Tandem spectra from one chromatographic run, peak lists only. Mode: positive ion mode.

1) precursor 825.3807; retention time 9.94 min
121.031 8
133.085 16
145.068 12
147.044 18
177.117 6
184.073 100
185.077 12
189.093 15
191.074 9
195.051 6
225.041 11
235.101 6
239.099 13
299.063 6
569.319 5
745.359 6
823.547 6
825.381 63

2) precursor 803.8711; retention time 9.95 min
86.097 5
146.982 31
147.048 20
184.073 100
185.077 8
191.073 8
225.045 10
299.062 7
481.264 4
601.525 5
621.489 7
623.499 16
624.486 7
624.520 5
745.512 5
747.501 14
748.492 4
803.878 18

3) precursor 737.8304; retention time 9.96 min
119.079 4
125.003 4
133.096 4
147.046 4
149.039 6
164.010 8
169.034 3
184.074 100
185.075 10
189.093 6
225.047 4
313.268 5
575.503 4
599.514 9
600.512 4
695.455 4
735.594 6
737.831 11

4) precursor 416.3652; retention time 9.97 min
107.041 2
123.086 2
150.068 35
151.075 100
152.078 15
153.053 2
164.084 5
165.087 4
173.094 4
176.082 3
177.091 11
191.107 29
192.114 4
205.124 6
416.367 16

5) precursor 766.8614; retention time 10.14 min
147.119 6
164.008 8
184.073 100
185.077 10
203.180 10
339.295 10
341.303 26
342.297 8
375.207 6
624.515 7
625.523 23
626.523 11
627.544 35
628.480 7
628.536 9
763.528 36
764.542 28
766.859 8

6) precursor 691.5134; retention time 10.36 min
119.088 5
123.080 5
184.072 18
577.371 10
579.382 8
580.399 5
688.372 5
689.501 17
691.515 100

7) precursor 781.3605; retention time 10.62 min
146.983 17
166.083 3
184.073 100
185.078 3
359.019 3
389.230 4
575.499 4
578.507 3
595.475 5
597.484 13
598.487 6
599.485 4
721.480 9
722.475 4

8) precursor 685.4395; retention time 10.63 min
190.901 2
685.437 100

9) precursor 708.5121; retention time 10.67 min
439.202 15
440.210 5
495.136 4
495.265 69
496.272 30
497.208 3
551.252 7
551.327 100
552.271 4
552.336 29
553.336 5
607.284 3
607.392 75
608.398 30
609.411 7
663.452 50
664.457 24
665.464 6

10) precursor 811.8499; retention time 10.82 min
146.984 8
177.111 8
184.039 7
184.073 100
185.073 12
641.515 6

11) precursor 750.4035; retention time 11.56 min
123.086 5
197.084 6
709.214 5
709.297 6
709.381 100
710.384 51
711.383 44
712.389 9

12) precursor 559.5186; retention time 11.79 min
559.381 9
559.420 10
559.517 100

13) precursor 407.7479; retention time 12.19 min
86.096 13
124.999 35
157.015 12
163.014 62
169.017 12
170.996 13
174.991 33
176.986 13
181.025 15
184.073 100
185.011 19
189.005 46
191.001 17
199.025 12
203.019 16
225.042 14
258.005 12
335.166 16

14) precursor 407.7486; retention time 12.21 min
86.094 17
124.999 35
163.015 67
167.003 12
170.996 14
174.990 31
181.026 20
184.072 100
185.011 30
189.005 46
191.002 15
199.026 15
203.020 24
225.041 15
333.151 21
334.168 16
335.166 36
336.172 12

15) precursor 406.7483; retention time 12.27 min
86.097 16
124.999 64
163.017 69
178.977 12
181.029 19
184.074 67
189.005 20
214.944 17
255.069 19
256.006 31
270.967 15
333.153 69
334.164 13
335.165 100
336.168 20
337.182 16
351.160 23
355.192 17

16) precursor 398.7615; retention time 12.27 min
115.959 19
124.999 14
133.971 30
151.979 7
163.014 21
181.023 7
184.073 18
216.980 13
247.927 8
313.200 7
319.193 23
320.194 8
331.212 17
337.204 100
338.206 15
339.218 22
355.220 10
373.962 9

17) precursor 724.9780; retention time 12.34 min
120.080 3
582.014 16
599.931 4
602.024 10
637.944 4
663.948 5
681.965 12
683.948 27
685.953 13
701.850 3
701.962 100
702.963 19
703.877 4
703.960 51
704.952 4
711.964 17
713.959 3
724.983 5

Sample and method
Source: Homo sapiens
Mass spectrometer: maXis
This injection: material: plasma
Project: S aureus infection biomarkers
Keywords: GNPS, Metabolomics, plasma, human
